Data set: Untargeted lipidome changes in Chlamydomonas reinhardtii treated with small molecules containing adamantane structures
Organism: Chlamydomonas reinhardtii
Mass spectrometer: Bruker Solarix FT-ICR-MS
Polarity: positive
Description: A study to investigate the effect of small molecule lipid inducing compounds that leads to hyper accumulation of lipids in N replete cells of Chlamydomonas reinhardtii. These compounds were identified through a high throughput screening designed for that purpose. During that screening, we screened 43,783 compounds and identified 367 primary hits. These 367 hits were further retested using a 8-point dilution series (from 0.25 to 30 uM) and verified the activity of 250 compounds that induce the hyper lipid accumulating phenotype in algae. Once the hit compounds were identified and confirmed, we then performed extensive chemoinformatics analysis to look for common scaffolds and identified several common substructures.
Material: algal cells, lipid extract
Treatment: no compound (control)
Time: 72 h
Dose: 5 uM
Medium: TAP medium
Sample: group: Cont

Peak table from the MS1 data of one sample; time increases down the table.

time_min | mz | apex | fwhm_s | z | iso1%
27.59 | 367.794 | 3.4e6 | 13 | - | -
27.59 | 436.378 | 2.6e6 | 10 | 2 | 68
27.59 | 1612.240 | 2.3e6 | 5 | - | -
27.59 | 724.700 | 2.2e6 | 13 | - | -
27.60 | 423.339 | 1.1e7 | 17 | 2 | 54
27.60 | 423.355 | 6.1e6 | 16 | 2 | 47
27.60 | 392.354 | 5.5e6 | 4 | - | -
27.60 | 941.771 | 4.0e6 | 9 | - | -
27.60 | 457.364 | 2.5e6 | 16 | 2 | 58
27.61 | 367.317 | 6.4e6 | 11 | 2 | 41
27.61 | 914.629 | 4.5e6 | 17 | 1 | 66
27.61 | 436.361 | 4.4e6 | 18 | 2 | 60
27.61 | 941.709 | 3.1e6 | 19 | - | -
27.61 | 941.636 | 2.5e6 | 18 | - | -
27.62 | 914.700 | 7.8e6 | 19 | 1 | 62
27.62 | 783.490 | 5.3e6 | 5 | 1 | 46
27.62 | 1624.974 | 2.9e6 | 23 | - | -
27.63 | 1611.351 | 9.0e6 | 16 | 1 | 100
27.63 | 940.803 | 8.0e6 | 18 | 1 | 62
27.63 | 820.662 | 6.1e6 | 9 | 1 | 33
27.63 | 820.719 | 2.6e6 | 13 | 1 | 61
27.63 | 793.629 | 2.3e6 | 13 | - | -
27.65 | 846.538 | 5.7e6 | 18 | 1 | 61
27.65 | 940.707 | 4.8e6 | 21 | - | -
27.65 | 872.469 | 4.6e6 | 54 | - | -
27.65 | 940.633 | 3.6e6 | 19 | - | -
27.65 | 1923.883 | 2.9e6 | 27 | - | -
27.66 | 1936.324 | 6.1e6 | 10 | - | -
27.66 | 260.905 | 6.0e6 | 5 | 3 | 55
27.66 | 391.375 | 5.8e6 | 18 | - | -
27.66 | 1923.859 | 3.0e6 | 10 | - | -
27.67 | 782.483 | 7.6e6 | 7 | - | -
27.67 | 260.919 | 2.2e6 | 12 | - | -
27.68 | 1652.920 | 6.4e6 | 17 | - | -
27.68 | 787.643 | 5.7e6 | 6 | - | -
27.68 | 1639.379 | 3.6e6 | 14 | - | -
27.68 | 1637.858 | 2.2e6 | 13 | 2 | 249
27.69 | 1653.808 | 2.3e6 | 6 | - | -
27.69 | 928.560 | 2.2e6 | 9 | - | -
27.70 | 871.520 | 8.1e6 | 10 | - | -
27.70 | 874.728 | 7.2e6 | 7 | 1 | 42
27.70 | 914.755 | 6.5e6 | 5 | 1 | 62
27.70 | 940.768 | 6.3e6 | 23 | 1 | 58
27.70 | 785.710 | 6.0e6 | 11 | - | -
27.70 | 391.887 | 2.7e6 | 17 | - | -
27.70 | 283.592 | 2.0e6 | 4 | - | -
27.71 | 823.702 | 4.4e6 | 5 | - | -
27.71 | 1611.239 | 2.4e6 | 10 | 1 | 125
27.72 | 1553.282 | 5.5e6 | 15 | - | -
27.72 | 1590.371 | 3.0e6 | 15 | 1 | 54
27.72 | 783.822 | 2.4e6 | 14 | - | -
27.72 | 391.306 | 2.0e6 | 15 | 2 | 51
27.73 | 785.648 | 5.4e6 | 13 | 1 | 19
27.73 | 1550.230 | 5.2e6 | 5 | - | -
27.73 | 774.187 | 4.8e6 | 13 | 2 | 54
27.73 | 425.338 | 3.0e6 | 11 | 2 | 60
27.73 | 1654.921 | 2.9e6 | 17 | - | -
27.73 | 283.586 | 2.8e6 | 12 | - | -
27.73 | 391.880 | 2.1e6 | 4 | - | -
27.73 | 426.384 | 2.0e6 | 5 | - | -
27.73 | 283.572 | 1.9e6 | 11 | 3 | 53
27.74 | 260.900 | 8.4e6 | 13 | 3 | 52
27.74 | 823.656 | 5.7e6 | 15 | - | -
27.74 | 212.688 | 2.3e6 | 11 | - | -
27.74 | 1547.967 | 2.0e6 | 5 | 1 | 69
27.76 | 260.895 | 1.0e7 | 15 | 3 | 52
27.76 | 824.676 | 9.3e6 | 16 | - | -
27.76 | 195.674 | 8.7e6 | 12 | - | -
27.76 | 195.677 | 6.3e6 | 13 | - | -
27.76 | 260.889 | 5.8e6 | 11 | 3 | 52
27.76 | 195.924 | 4.8e6 | 10 | - | -
27.76 | 260.913 | 4.6e6 | 13 | 3 | 39
27.76 | 261.240 | 3.8e6 | 12 | - | -
27.76 | 283.579 | 3.8e6 | 13 | 3 | 52
27.76 | 195.928 | 3.0e6 | 13 | - | -
27.76 | 283.593 | 2.5e6 | 9 | 3 | 55
27.76 | 710.526 | 2.4e6 | 7 | - | -
27.76 | 412.349 | 2.3e6 | 20 | - | -
27.76 | 156.540 | 2.1e6 | 10 | - | -
27.76 | 212.692 | 2.0e6 | 13 | - | -
27.77 | 848.715 | 9.9e6 | 6 | 1 | 58
27.77 | 824.721 | 8.2e6 | 19 | 1 | 58
27.77 | 1552.275 | 5.3e6 | 15 | - | -
27.77 | 773.685 | 4.7e6 | 13 | - | -
27.77 | 195.683 | 2.9e6 | 10 | - | -
27.77 | 773.802 | 2.7e6 | 11 | 2 | 117
27.77 | 825.621 | 2.4e6 | 23 | - | -
27.77 | 782.924 | 2.1e6 | 5 | - | -
27.77 | 824.565 | 2.0e6 | 15 | - | -
27.77 | 810.663 | 2.0e6 | 15 | - | -
27.77 | 156.545 | 1.9e6 | 11 | - | -
27.78 | 787.654 | 3.5e6 | 22 | 1 | 65
27.78 | 1554.286 | 3.0e6 | 16 | - | -
27.78 | 773.578 | 2.7e6 | 12 | 2 | 99
27.78 | 647.268 | 2.5e6 | 9 | - | -
27.78 | 774.154 | 2.5e6 | 5 | - | -
27.78 | 1613.247 | 2.2e6 | 7 | - | -
27.78 | 942.775 | 2.0e6 | 18 | - | -
27.79 | 824.749 | 9.2e6 | 21 | - | -
27.79 | 825.679 | 4.9e6 | 17 | - | -
27.79 | 425.387 | 4.8e6 | 19 | 2 | 58
27.79 | 787.594 | 3.3e6 | 15 | 1 | 48
27.79 | 785.594 | 2.4e6 | 20 | - | -
27.80 | 824.618 | 4.3e6 | 21 | - | -
27.80 | 782.808 | 4.1e6 | 7 | - | -
27.81 | 260.906 | 7.6e6 | 11 | - | -
27.81 | 391.385 | 7.1e6 | 14 | - | -
27.81 | 260.930 | 2.6e6 | 11 | - | -
27.82 | 391.875 | 3.2e6 | 9 | - | -
27.83 | 872.741 | 8.7e6 | 4 | - | -
27.83 | 825.751 | 5.1e6 | 22 | - | -
27.84 | 734.624 | 3.2e6 | 5 | - | -
27.84 | 1639.383 | 2.5e6 | 10 | 1 | 108
27.86 | 732.557 | 4.3e6 | 14 | 1 | 48
27.86 | 1944.693 | 2.9e6 | 28 | - | -
27.86 | 722.573 | 2.5e6 | 12 | 1 | 44
27.86 | 1626.869 | 2.0e6 | 9 | - | -
27.87 | 1644.999 | 9.9e6 | 11 | 1 | 98
27.87 | 1613.359 | 7.6e6 | 23 | 1 | 95
27.87 | 367.286 | 4.7e6 | 37 | 2 | 50
27.87 | 1644.481 | 2.7e6 | 13 | 1 | 96
27.87 | 1587.348 | 2.0e6 | 11 | 1 | 134
27.88 | 1456.742 | 7.4e6 | 6 | - | -
27.88 | 1936.293 | 6.1e6 | 35 | - | -
27.88 | 761.550 | 5.2e6 | 8 | 1 | 30
27.88 | 1644.881 | 5.1e6 | 9 | 1 | 101
27.88 | 822.658 | 5.0e6 | 14 | - | -
27.88 | 1455.734 | 2.6e6 | 8 | - | -
27.88 | 1616.375 | 2.4e6 | 13 | 1 | 45
27.88 | 1613.240 | 2.3e6 | 6 | 1 | 112
27.89 | 792.613 | 5.3e6 | 4 | - | -
27.89 | 1458.746 | 3.3e6 | 9 | 1 | 48
27.89 | 647.254 | 2.8e6 | 4 | - | -
27.89 | 391.378 | 2.2e6 | 3 | - | -
27.89 | 891.704 | 2.0e6 | 17 | - | -
27.90 | 874.675 | 1.1e7 | 14 | 1 | 59
27.90 | 736.542 | 4.5e6 | 9 | - | -
27.90 | 424.361 | 3.7e6 | 11 | 2 | 59
27.90 | 848.555 | 3.6e6 | 15 | 1 | 61
27.90 | 1625.971 | 2.4e6 | 23 | - | -
27.90 | 874.553 | 2.1e6 | 31 | 1 | 53
27.91 | 760.533 | 1.0e7 | 19 | - | -
27.91 | 875.616 | 5.1e6 | 17 | - | -
27.91 | 1655.971 | 5.1e6 | 7 | - | -
27.91 | 823.602 | 3.1e6 | 26 | - | -
27.91 | 392.354 | 3.0e6 | 8 | - | -
27.91 | 1606.972 | 2.9e6 | 12 | 1 | 106
27.91 | 820.628 | 2.4e6 | 39 | - | -
27.91 | 942.718 | 2.4e6 | 18 | - | -
27.92 | 942.813 | 4.9e6 | 16 | - | -
27.92 | 437.352 | 3.9e6 | 17 | 2 | 55
27.92 | 783.776 | 3.2e6 | 5 | - | -
27.92 | 783.491 | 2.5e6 | 5 | - | -
27.92 | 942.648 | 2.1e6 | 17 | - | -
27.93 | 916.800 | 1.1e7 | 12 | 1 | 64
27.93 | 424.347 | 8.9e6 | 13 | 2 | 59
27.93 | 916.712 | 7.1e6 | 13 | 1 | 69
27.93 | 916.643 | 4.6e6 | 13 | 1 | 65
27.93 | 890.702 | 2.9e6 | 13 | - | -
27.93 | 647.693 | 2.2e6 | 3 | - | -
27.93 | 458.371 | 2.1e6 | 13 | 2 | 68
27.94 | 822.729 | 1.2e7 | 13 | 1 | 61
27.94 | 874.614 | 8.6e6 | 18 | - | -
27.94 | 1457.850 | 8.5e6 | 63 | 1 | 52
27.94 | 900.771 | 4.5e6 | 18 | - | -
27.94 | 1666.955 | 3.2e6 | 14 | 1 | 99
27.94 | 890.639 | 2.3e6 | 13 | 1 | 62
27.94 | 391.857 | 2.1e6 | 5 | - | -
27.96 | 424.372 | 3.6e6 | 10 | 2 | 60
27.96 | 943.816 | 3.2e6 | 17 | - | -
27.96 | 411.341 | 2.1e6 | 15 | 2 | 60
27.97 | 822.697 | 9.8e6 | 11 | 1 | 61
27.97 | 1626.980 | 5.7e6 | 27 | 1 | 79
27.97 | 822.603 | 5.1e6 | 13 | - | -
27.97 | 890.787 | 4.9e6 | 12 | 1 | 57
27.97 | 891.756 | 2.4e6 | 5 | - | -
27.97 | 900.619 | 2.1e6 | 19 | - | -
27.97 | 1648.944 | 2.0e6 | 14 | 1 | 129
27.98 | 796.714 | 4.0e6 | 15 | 1 | 44
27.98 | 1454.700 | 2.2e6 | 7 | - | -
28.00 | 796.673 | 2.5e6 | 11 | 1 | 65
28.00 | 1457.450 | 2.3e6 | 78 | - | -
28.01 | 872.547 | 7.5e6 | 76 | - | -
28.01 | 1653.920 | 5.1e6 | 15 | 1 | 129
28.01 | 761.532 | 4.9e6 | 15 | - | -
28.01 | 1653.798 | 2.1e6 | 10 | 1 | 115
28.02 | 901.774 | 2.9e6 | 17 | - | -
28.02 | 734.423 | 2.5e6 | 31 | - | -
28.02 | 1627.878 | 2.3e6 | 18 | - | -
28.04 | 871.544 | 1.1e7 | 80 | - | -
28.04 | 900.683 | 3.5e6 | 17 | 1 | 71
28.04 | 1655.797 | 2.2e6 | 17 | - | -
28.06 | 1456.445 | 2.6e6 | 84 | - | -
28.07 | 872.405 | 3.3e6 | 122 | - | -
28.09 | 871.512 | 8.3e6 | 21 | - | -
28.09 | 1454.728 | 2.0e6 | 7 | - | -
28.10 | 871.402 | 5.3e6 | 124 | - | -
28.11 | 1657.940 | 5.3e6 | 8 | - | -
28.11 | 893.479 | 2.6e6 | 9 | - | -
28.12 | 810.730 | 3.0e6 | 14 | 1 | 54
28.13 | 1005.803 | 2.2e6 | 8 | - | -
28.13 | 774.576 | 2.1e6 | 10 | 1 | 54
28.14 | 1656.939 | 7.6e6 | 10 | - | -
28.14 | 872.514 | 5.4e6 | 22 | - | -
28.14 | 878.747 | 2.8e6 | 7 | - | -
28.15 | 810.680 | 2.9e6 | 11 | 1 | 62
28.19 | 762.570 | 2.4e6 | 15 | - | -
28.19 | 1004.651 | 2.0e6 | 13 | 1 | 82
28.20 | 749.590 | 6.0e6 | 41 | - | -
28.20 | 978.648 | 3.2e6 | 13 | 1 | 71
28.20 | 1004.798 | 3.0e6 | 11 | - | -
28.21 | 978.827 | 7.9e6 | 12 | 1 | 70
28.21 | 944.827 | 5.8e6 | 14 | 1 | 63
28.21 | 1004.840 | 4.9e6 | 13 | 1 | 76
28.21 | 978.785 | 4.5e6 | 15 | 1 | 62
28.22 | 852.734 | 8.8e6 | 15 | 1 | 25
28.22 | 438.359 | 4.1e6 | 13 | 2 | 64
28.22 | 944.786 | 2.9e6 | 15 | 1 | 80
28.22 | 978.722 | 2.7e6 | 13 | - | -
28.23 | 876.628 | 1.0e7 | 15 | 1 | 62
28.23 | 850.555 | 4.2e6 | 15 | 1 | 56
28.23 | 902.633 | 1.9e6 | 19 | 1 | 59
28.24 | 1656.978 | 9.8e6 | 11 | 1 | 106
28.24 | 902.785 | 3.9e6 | 21 | 1 | 74
28.24 | 1657.848 | 3.2e6 | 10 | - | -
28.24 | 902.697 | 2.6e6 | 17 | 1 | 69
28.24 | 944.663 | 2.3e6 | 14 | 1 | 70
28.24 | 944.734 | 2.3e6 | 15 | 1 | 78
28.25 | 918.727 | 1.0e7 | 12 | 1 | 63
28.25 | 918.659 | 6.3e6 | 15 | 1 | 64
28.25 | 425.378 | 5.1e6 | 15 | 2 | 55
28.25 | 892.803 | 4.7e6 | 14 | - | -
28.25 | 782.682 | 3.0e6 | 8 | - | -
28.25 | 459.379 | 2.9e6 | 13 | 2 | 62
28.27 | 876.682 | 9.1e6 | 13 | 1 | 65
28.27 | 748.527 | 6.3e6 | 49 | 1 | 53
28.27 | 825.747 | 5.6e6 | 13 | 1 | 32
28.27 | 892.713 | 2.7e6 | 14 | 1 | 80
28.27 | 892.654 | 2.3e6 | 15 | 1 | 70
28.27 | 1656.448 | 2.1e6 | 28 | 1 | 122
28.28 | 824.709 | 9.3e6 | 14 | 1 | 60
28.28 | 871.454 | 4.0e6 | 10 | - | -
28.28 | 774.540 | 2.6e6 | 41 | 1 | 52
28.29 | 824.617 | 5.1e6 | 15 | 1 | 55
28.29 | 412.349 | 2.1e6 | 15 | 2 | 49
28.30 | 824.745 | 8.9e6 | 14 | - | -
28.30 | 1944.727 | 3.2e6 | 12 | - | -
28.30 | 893.806 | 2.9e6 | 16 | 1 | 43
28.30 | 647.691 | 2.3e6 | 3 | - | -
28.30 | 1459.859 | 2.0e6 | 70 | - | -
28.31 | 774.601 | 3.3e6 | 40 | - | -
28.32 | 748.587 | 1.1e7 | 39 | - | -
28.34 | 918.759 | 4.1e6 | 5 | - | -
28.35 | 749.492 | 3.6e6 | 82 | - | -
28.35 | 374.274 | 2.8e6 | 45 | - | -
28.38 | 1936.333 | 5.9e6 | 9 | - | -
28.38 | 1928.002 | 4.1e6 | 9 | - | -
28.39 | 748.488 | 7.4e6 | 55 | - | -
28.39 | 1259.239 | 1.9e6 | 24 | 2 | 159
28.40 | 824.680 | 4.1e6 | 4 | - | -
28.40 | 750.568 | 2.0e6 | 34 | - | -
28.41 | 1034.760 | 2.1e6 | 15 | - | -
28.41 | 873.518 | 2.0e6 | 55 | - | -
28.42 | 1020.833 | 2.8e6 | 15 | 1 | 80
28.42 | 893.481 | 2.5e6 | 15 | - | -
28.44 | 821.635 | 2.6e6 | 4 | - | -
28.44 | 838.726 | 2.1e6 | 15 | - | -
28.45 | 647.760 | 2.0e6 | 3 | - | -
28.47 | 838.758 | 2.1e6 | 14 | 1 | 62
28.47 | 1048.896 | 2.0e6 | 13 | - | -
28.48 | 1032.670 | 1.0e7 | 13 | 1 | 75
28.48 | 871.512 | 8.3e6 | 19 | - | -
28.48 | 1032.752 | 6.3e6 | 15 | 1 | 73
28.48 | 516.398 | 3.8e6 | 12 | 2 | 71
28.48 | 1100.926 | 3.4e6 | 13 | - | -
28.48 | 1074.784 | 3.3e6 | 9 | 1 | 96
28.48 | 893.512 | 3.1e6 | 74 | 1 | 75
28.49 | 1075.914 | 5.5e6 | 13 | - | -
28.49 | 1940.520 | 4.7e6 | 22 | - | -
28.50 | 872.476 | 4.0e6 | 37 | - | -
28.50 | 1075.862 | 3.1e6 | 12 | - | -
28.50 | 503.421 | 2.9e6 | 5 | 1 | 30
28.51 | 1008.785 | 6.5e6 | 6 | - | -
28.51 | 503.393 | 6.1e6 | 13 | 2 | 67
28.51 | 1101.928 | 3.0e6 | 12 | 1 | 41
28.51 | 1074.697 | 2.7e6 | 13 | 1 | 78
28.51 | 1006.570 | 2.2e6 | 13 | 1 | 71
28.52 | 1074.911 | 6.5e6 | 12 | - | -
28.52 | 1076.916 | 2.4e6 | 11 | - | -
28.53 | 1927.998 | 4.2e6 | 19 | - | -
28.53 | 1923.862 | 2.9e6 | 31 | - | -
28.54 | 878.787 | 8.9e6 | 14 | 1 | 64
28.54 | 712.549 | 6.6e6 | 16 | - | -
28.54 | 748.417 | 2.2e6 | 333 | - | -
28.55 | 878.714 | 6.6e6 | 12 | 1 | 57
28.55 | 871.472 | 6.2e6 | 39 | - | -
28.55 | 878.643 | 4.9e6 | 14 | 1 | 57
28.55 | 796.615 | 2.8e6 | 53 | - | -
28.55 | 904.801 | 2.7e6 | 15 | 1 | 60
28.55 | 946.842 | 2.2e6 | 13 | 1 | 67
28.56 | 878.756 | 7.8e6 | 11 | 1 | 64
28.59 | 904.590 | 2.2e6 | 42 | 1 | 50
28.59 | 768.557 | 2.1e6 | 43 | - | -
28.61 | 647.313 | 2.6e6 | 5 | - | -
28.61 | 647.781 | 2.3e6 | 5 | - | -
28.61 | 646.845 | 2.1e6 | 7 | 1 | 53
28.62 | 710.433 | 6.4e6 | 63 | 1 | 45
28.63 | 796.660 | 3.1e6 | 31 | 1 | 32
28.63 | 768.623 | 2.2e6 | 29 | - | -
28.64 | 852.741 | 3.4e6 | 11 | - | -
28.65 | 796.643 | 3.7e6 | 10 | - | -
28.69 | 795.612 | 5.1e6 | 63 | - | -
28.69 | 732.526 | 4.0e6 | 65 | - | -
28.69 | 763.605 | 2.4e6 | 23 | - | -
28.70 | 871.510 | 6.8e6 | 5 | - | -
28.70 | 355.786 | 3.6e6 | 66 | 2 | 27
28.71 | 768.599 | 2.6e6 | 46 | 1 | 60
28.72 | 1936.326 | 6.1e6 | 22 | - | -
28.73 | 710.623 | 4.0e6 | 9 | - | -
28.73 | 795.541 | 3.8e6 | 56 | 1 | 57
28.73 | 710.665 | 2.2e6 | 50 | - | -
28.74 | 397.807 | 2.2e6 | 49 | - | -
28.75 | 1923.820 | 3.0e6 | 6 | - | -
28.76 | 355.771 | 8.8e6 | 57 | 2 | 22
28.76 | 236.853 | 2.8e6 | 53 | - | -
28.78 | 734.566 | 9.7e6 | 11 | - | -
28.78 | 762.601 | 5.1e6 | 25 | - | -
28.78 | 872.513 | 4.2e6 | 18 | - | -
28.79 | 712.584 | 5.7e6 | 72 | - | -
28.79 | 795.587 | 4.7e6 | 37 | - | -
28.81 | 712.563 | 8.6e6 | 46 | 1 | 23
28.83 | 1936.305 | 6.1e6 | 11 | - | -
28.83 | 893.480 | 2.2e6 | 31 | - | -
28.84 | 795.657 | 5.7e6 | 64 | - | -
28.85 | 355.284 | 8.0e6 | 66 | - | -
28.85 | 647.920 | 2.4e6 | 7 | - | -
28.89 | 796.646 | 2.9e6 | 9 | 1 | 31
28.91 | 880.802 | 2.2e6 | 16 | 1 | 60
28.91 | 732.544 | 2.1e6 | 10 | 1 | 71
28.92 | 712.541 | 6.6e6 | 4 | 1 | 24
28.92 | 796.589 | 2.6e6 | 33 | - | -
28.93 | 762.600 | 6.0e6 | 25 | - | -
28.94 | 1936.309 | 6.3e6 | 20 | - | -
28.94 | 1944.707 | 3.0e6 | 31 | - | -
28.94 | 647.976 | 2.4e6 | 4 | - | -
28.95 | 710.622 | 3.4e6 | 31 | - | -
28.95 | 647.954 | 2.0e6 | 16 | - | -
28.96 | 796.660 | 2.8e6 | 19 | - | -
29.01 | 738.589 | 8.1e6 | 32 | 1 | 19
29.01 | 763.604 | 3.2e6 | 13 | 1 | 33
29.01 | 736.658 | 2.2e6 | 20 | 1 | 57
29.03 | 368.286 | 6.2e6 | 75 | - | -
29.03 | 794.619 | 4.0e6 | 12 | - | -
29.03 | 758.540 | 2.2e6 | 66 | 1 | 66
29.03 | 648.019 | 2.1e6 | 5 | - | -
29.04 | 821.597 | 4.1e6 | 60 | - | -
29.05 | 871.510 | 5.4e6 | 19 | - | -
29.06 | 821.546 | 3.9e6 | 78 | - | -
29.06 | 930.603 | 2.1e6 | 68 | 1 | 52
29.07 | 794.632 | 2.5e6 | 6 | - | -
29.07 | 796.639 | 2.4e6 | 32 | - | -
29.09 | 738.533 | 5.6e6 | 76 | - | -
29.10 | 738.492 | 5.3e6 | 85 | - | -
29.11 | 872.513 | 2.7e6 | 5 | - | -
29.12 | 762.574 | 8.3e6 | 83 | - | -
29.12 | 736.421 | 5.3e6 | 61 | 1 | 45
29.12 | 739.564 | 2.8e6 | 58 | - | -
29.13 | 712.541 | 7.3e6 | 29 | 1 | 20
29.13 | 1927.980 | 4.6e6 | 31 | - | -
29.14 | 822.674 | 3.1e6 | 76 | - | -
29.15 | 1940.520 | 4.7e6 | 27 | - | -
29.15 | 1923.858 | 3.1e6 | 36 | - | -
29.15 | 369.278 | 2.3e6 | 81 | - | -
29.16 | 1932.142 | 5.5e6 | 41 | - | -
29.16 | 763.577 | 4.2e6 | 97 | - | -
29.16 | 245.532 | 2.4e6 | 68 | 3 | 49
29.17 | 794.590 | 2.1e6 | 45 | - | -
29.20 | 648.408 | 2.2e6 | 5 | - | -
29.21 | 821.629 | 5.8e6 | 67 | - | -
29.21 | 954.863 | 3.7e6 | 17 | 1 | 69
29.21 | 954.816 | 3.3e6 | 15 | 1 | 64
29.21 | 954.695 | 2.0e6 | 17 | 1 | 79
29.21 | 1259.234 | 1.9e6 | 32 | - | -
29.22 | 763.603 | 3.2e6 | 5 | - | -
29.22 | 245.524 | 2.9e6 | 76 | - | -
29.23 | 368.787 | 3.0e6 | 76 | - | -
29.23 | 822.549 | 2.1e6 | 78 | - | -
29.24 | 368.292 | 9.6e6 | 73 | 2 | 46
29.24 | 821.672 | 5.1e6 | 54 | - | -
29.24 | 647.892 | 2.6e6 | 3 | - | -
29.24 | 368.311 | 2.0e6 | 54 | - | -
29.25 | 872.510 | 2.8e6 | 16 | - | -
29.27 | 822.632 | 2.9e6 | 70 | 1 | 40
29.29 | 822.601 | 2.8e6 | 61 | - | -
29.32 | 735.561 | 3.1e6 | 9 | - | -
29.32 | 1264.706 | 1.9e6 | 4 | 2 | 91
29.33 | 1259.737 | 2.7e6 | 21 | 2 | 110
29.33 | 739.587 | 2.0e6 | 21 | - | -
29.34 | 821.649 | 5.1e6 | 6 | - | -
29.34 | 647.924 | 2.6e6 | 7 | - | -
